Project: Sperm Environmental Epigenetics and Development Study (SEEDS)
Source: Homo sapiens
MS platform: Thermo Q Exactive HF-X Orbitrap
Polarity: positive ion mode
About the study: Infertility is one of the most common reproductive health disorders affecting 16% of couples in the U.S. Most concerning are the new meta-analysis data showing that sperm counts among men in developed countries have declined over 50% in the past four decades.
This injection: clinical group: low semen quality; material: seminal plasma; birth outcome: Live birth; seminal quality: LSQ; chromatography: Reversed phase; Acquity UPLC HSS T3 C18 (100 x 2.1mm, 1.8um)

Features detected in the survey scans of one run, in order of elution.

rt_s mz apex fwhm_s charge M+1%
235 140.0707 1.3e6 7 - -
235 141.0523 1.2e6 8 - -
235 493.4809 1.0e6 7 - -
236 532.9256 1.0e7 7 3 73
236 201.1234 7.1e6 5 - -
236 141.1023 2.6e6 5 - -
236 798.8851 1.7e6 5 2 82
236 483.2251 1.5e6 7 - -
236 326.6735 1.2e6 7 - -
236 113.1074 1.2e6 5 - -
238 149.0123 1.5e7 18 - -
238 155.0681 1.8e6 7 - -
238 329.2056 1.2e6 6 - -
238 322.5012 1.1e6 9 - -
238 183.0631 1.0e6 7 - -
239 102.9703 6.9e6 12 - -
239 452.2074 4.1e6 8 - -
239 140.0683 3.8e6 21 - -
239 452.4575 3.7e6 6 - -
239 162.9914 2.6e6 261 - -
239 161.0121 2.0e6 10 - -
239 83.0216 1.5e6 10 - -
239 299.0801 1.1e6 11 - -
241 448.7028 2.7e6 4 - -
241 185.0422 1.7e6 20 - -
241 191.9720 1.4e6 260 - -
241 175.9885 1.1e6 126 - -
242 419.2252 2.6e6 7 - -
245 463.8969 3.4e6 7 3 66
245 348.1745 2.0e6 7 - -
245 348.4251 1.5e6 6 - -
245 581.7748 1.2e6 10 - -
246 268.2145 9.1e6 4 - -
246 449.8882 8.5e6 4 3 59
246 741.8636 5.9e6 6 2 72
246 602.6071 5.2e6 7 3 83
246 452.7082 3.4e6 7 - -
246 535.4223 2.7e6 4 - -
246 634.7974 2.7e6 6 2 60
246 423.5338 1.6e6 6 - -
248 235.0802 1.6e6 17 - -
249 468.8956 5.3e6 7 - -
249 607.6106 3.2e6 7 - -
251 136.0758 2.1e7 4 1 8
251 488.7329 1.6e7 6 - -
251 301.1158 1.5e7 6 1 15
251 220.1180 1.1e7 4 - -
251 116.0707 9.8e6 9 - -
251 84.9597 8.8e6 150 - -
251 91.0543 3.7e6 7 - -
251 332.4138 1.3e6 7 2 28
251 280.1305 1.3e6 11 - -
251 119.0493 1.2e6 6 - -
251 262.1073 1.0e6 6 - -
251 147.0442 9.4e5 6 - -
252 116.9860 2.7e7 28 1 2
252 132.9583 1.5e7 144 1 2
252 102.9703 6.1e6 23 - -
252 166.9850 4.1e6 75 - -
252 161.0122 2.3e6 10 - -
252 252.8047 1.2e6 7 - -
253 149.0123 1.9e7 34 - -
253 134.9965 1.3e7 55 - -
253 269.2223 7.3e6 6 2 41
253 249.0765 6.8e6 6 - -
253 139.0731 3.9e6 26 - -
253 378.7035 2.7e6 7 - -
253 537.4380 2.1e6 6 - -
253 627.3163 1.9e6 11 - -
253 627.1156 1.1e6 11 - -
255 517.2441 1.2e7 4 - -
255 456.9828 1.7e6 6 - -
255 627.5172 1.7e6 7 - -
255 457.2333 1.6e6 6 - -
256 413.7246 3.5e6 7 - -
256 157.0837 2.8e6 6 - -
256 516.9096 2.1e6 15 - -
258 520.9934 2.7e7 4 - -
258 694.3220 2.6e7 4 - -
258 694.6564 1.5e7 4 - -
258 521.2441 1.5e7 4 - -
258 521.4946 6.1e6 4 - -
258 357.6929 2.5e6 8 - -
258 357.9435 1.4e6 7 - -
258 439.2324 1.2e6 4 - -
259 499.2352 1.4e7 4 - -
259 664.9772 1.3e7 4 3 105
259 623.9505 5.7e6 5 3 88
259 120.9809 2.6e6 19 - -
261 353.1922 2.4e7 5 2 30
261 229.1133 1.0e7 5 - -
261 481.5441 9.2e6 7 3 59
261 217.1046 9.0e6 5 - -
261 413.4739 7.3e6 7 - -
261 477.2418 7.2e6 4 - -
261 413.2232 7.1e6 7 - -
261 342.8610 6.6e6 8 3 56
261 361.4097 6.3e6 10 - -
261 205.0812 6.3e6 13 - -
261 486.8679 5.2e6 10 - -
